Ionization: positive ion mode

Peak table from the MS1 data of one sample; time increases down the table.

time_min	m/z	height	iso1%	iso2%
13.76	746.567	1.2e1	-	-
13.77	447.249	1.8e1	-	-
13.77	165.991	1.7e1	-	-
13.77	540.218	6.1e0	-	-
13.77	496.421	5.6e0	-	-
13.78	541.197	1.2e1	-	-
13.78	429.319	8.1e0	-	-
13.78	113.963	1.4e1	-	-
13.78	117.964	1.1e1	-	-
13.78	111.116	4.1e0	-	-
13.78	110.921	3.0e0	-	-
13.79	109.962	3.0e0	-	-
13.79	108.966	3.0e0	-	-
13.80	125.970	1.5e1	-	-
13.80	113.518	7.1e0	-	-
13.80	140.472	6.1e0	-	-
13.81	795.558	1.2e1	-	-
13.81	163.997	3.0e0	-	-
13.81	621.631	3.0e0	-	-
13.82	182.969	3.3e1	-	-
13.82	142.993	2.4e1	-	-
13.83	112.519	3.5e1	-	-
13.83	792.592	4.1e0	-	-
13.83	731.550	4.1e0	-	-
13.83	531.385	4.1e0	-	-
13.85	113.018	3.0e1	-	-
13.86	182.964	3.3e1	-	-
13.86	110.019	2.9e1	-	-
13.86	790.595	1.2e1	-	-
13.86	774.570	5.1e0	-	-
13.86	102.513	4.1e0	-	-
13.86	291.611	2.0e0	-	-
13.87	223.989	2.2e1	-	-
13.87	144.984	1.3e1	-	-
13.87	560.505	3.0e0	-	-
13.88	363.308	6.1e0	-	-
13.89	145.955	2.3e1	-	-
13.89	258.908	7.9e0	-	-
13.89	182.188	6.1e0	-	-
13.89	540.440	6.1e0	-	-
13.89	166.988	3.0e0	-	-
13.89	111.801	3.0e0	-	-
13.91	186.983	3.5e1	-	-
13.91	562.543	6.1e0	-	-
13.91	460.764	4.1e0	-	-
13.92	100.011	1.4e1	-	-
13.92	137.965	7.1e0	-	-
13.92	834.606	4.1e0	-	-
13.92	114.969	4.1e0	-	-
13.92	217.875	3.0e0	-	-
13.92	112.262	2.0e0	-	-
13.93	142.992	1.4e1	-	-
13.93	575.419	5.1e0	-	-
13.94	110.016	1.6e1	-	-
13.94	112.439	3.0e0	-	-
13.94	113.967	2.0e1	-	-
13.94	619.448	5.1e0	-	-
13.94	730.565	3.0e0	-	-
13.94	863.645	2.0e0	-	-
13.94	112.887	2.0e0	-	-
13.95	158.960	2.1e1	-	-
13.96	242.892	7.1e0	-	-
13.96	166.988	3.0e0	-	-
13.96	147.936	2.0e0	-	-
13.97	156.999	1.0e1	-	-
13.98	241.888	1.8e1	-	-
13.98	702.555	6.1e0	-	-
13.98	108.521	2.0e0	-	-
13.99	112.120	4.8e0	-	-
13.99	113.515	4.1e0	-	-
13.99	624.645	4.1e0	-	-
14.00	138.978	1.3e1	-	-
14.00	101.965	8.1e0	-	-
14.00	113.014	2.9e1	-	-
14.00	125.967	9.1e0	-	-
14.00	408.348	5.1e0	-	-
14.00	835.633	3.0e0	-	-
14.01	145.958	2.6e1	-	-
14.01	100.013	1.5e1	-	-
14.01	466.400	1.0e1	-	-
14.01	526.419	9.3e0	-	-
14.02	186.979	3.3e1	-	-
14.02	101.010	1.5e1	-	-
14.02	297.074	9.2e0	-	-
14.02	391.308	5.1e0	-	-
14.02	540.544	4.1e0	-	-
14.02	274.844	3.0e0	-	-
14.03	117.960	1.4e1	-	-
14.03	237.159	2.0e0	-	-
14.05	110.018	2.1e1	-	-
14.05	156.994	7.8e0	-	-
14.05	100.951	5.1e0	-	-
14.05	293.882	3.0e0	-	-
14.05	113.017	3.3e1	-	-
14.05	223.061	4.0e0	-	-
14.06	256.922	1.6e1	-	-
14.07	142.995	1.8e1	-	-
14.07	486.117	8.1e0	-	-
14.07	608.606	5.1e0	-	-
14.09	112.517	3.2e1	-	-
14.09	223.993	2.1e1	-	-
14.09	100.010	1.7e1	-	-
14.09	113.964	1.2e1	-	-
14.09	338.353	6.1e0	-	-
14.09	622.655	5.8e0	-	-
14.10	141.985	3.6e1	-	-
14.10	101.072	2.2e1	-	-
14.10	101.508	1.4e1	-	-
14.11	101.008	6.9e0	-	-
14.11	155.971	2.0e0	-	-
14.11	186.975	3.4e1	-	-
14.11	352.325	1.0e1	-	-
14.12	158.965	1.5e1	-	-
14.12	109.973	4.1e0	-	-
14.14	274.863	6.1e0	-	-
14.16	113.966	1.2e1	-	-
14.16	707.497	9.1e0	-	-
14.16	186.981	3.3e1	-	-
14.16	245.888	2.2e1	-	-
14.16	270.096	2.1e1	-	-
14.16	207.025	6.1e0	-	-
14.17	144.981	8.1e0	-	-
14.19	137.966	1.4e1	-	-
14.19	570.444	1.2e1	-	-
14.20	483.256	1.4e1	-	-
14.20	702.519	9.5e0	-	-
14.20	102.092	4.1e0	-	-
14.21	256.911	9.1e0	-	-
14.21	102.129	7.1e0	-	-
14.22	524.514	6.1e0	-	-
14.22	540.198	1.1e1	-	-
14.22	594.586	7.1e0	-	-
14.24	113.963	1.2e1	-	-
14.24	270.604	8.1e0	-	-
14.24	702.538	7.3e0	-	-
14.24	312.273	7.1e0	-	-
14.24	628.480	4.1e0	-	-
14.25	113.016	3.0e1	-	-
14.25	100.013	1.6e1	-	-
14.25	614.490	1.2e1	-	-
14.25	149.027	1.0e1	-	-
14.26	141.957	1.3e1	-	-
14.26	112.967	7.1e0	-	-
14.26	664.473	4.1e0	-	-
14.27	531.385	1.1e1	-	-
14.27	117.960	8.2e0	-	-
14.27	602.558	5.1e0	-	-
14.29	539.191	2.5e1	-	-
14.29	270.099	2.4e1	-	-
14.29	482.395	1.0e1	-	-
14.29	594.611	8.1e0	-	-
14.29	619.423	6.1e0	-	-
14.31	311.264	2.9e1	-	-
14.31	137.958	9.1e0	-	-
14.31	354.942	5.1e0	-	-
14.32	182.965	3.0e1	-	-
14.32	110.019	1.9e1	-	-
14.33	619.423	6.1e0	-	-
14.33	188.977	6.1e0	-	-
14.33	588.535	3.0e0	-	-
14.33	452.402	9.1e0	-	-
14.33	391.814	4.1e0	-	-
14.38	165.995	1.4e1	-	-
14.38	167.993	4.1e0	-	-
14.38	101.510	1.9e1	-	-
14.38	467.282	1.2e1	-	-
14.38	927.222	9.1e0	-	-
14.39	223.991	2.5e1	-	-
14.39	113.966	8.1e0	-	-
14.39	161.975	7.7e0	-	-
14.39	111.971	5.4e0	-	-
14.40	245.884	2.2e1	-	-
14.40	541.201	1.6e1	-	-
14.40	246.878	9.1e0	-	-
14.41	185.983	7.1e0	-	-
14.41	592.581	4.1e0	-	-
14.42	186.983	2.8e1	-	-
14.43	241.890	1.5e1	-	-
14.44	313.277	2.7e1	-	-
14.44	114.018	1.0e1	-	-
14.44	539.191	2.5e1	-	-
14.44	117.961	1.2e1	-	-
14.44	546.519	5.1e0	-	-
14.45	378.362	1.2e1	-	-
14.45	580.574	5.1e0	-	-
14.46	690.694	5.1e0	-	-
14.47	311.265	2.5e1	-	-
14.47	188.976	9.6e0	-	-
14.47	100.963	8.1e0	-	-
14.47	562.528	5.1e0	-	-
14.48	270.098	2.4e1	-	-
14.48	505.263	2.1e1	-	-
14.48	101.073	2.0e1	-	-
14.48	506.490	7.4e0	-	-
14.48	101.960	6.1e0	-	-
14.49	101.010	1.2e1	-	-
14.49	158.956	1.1e1	-	-
14.49	250.865	5.1e0	-	-
14.50	110.020	2.2e1	-	-
14.50	484.267	4.5e0	-	-
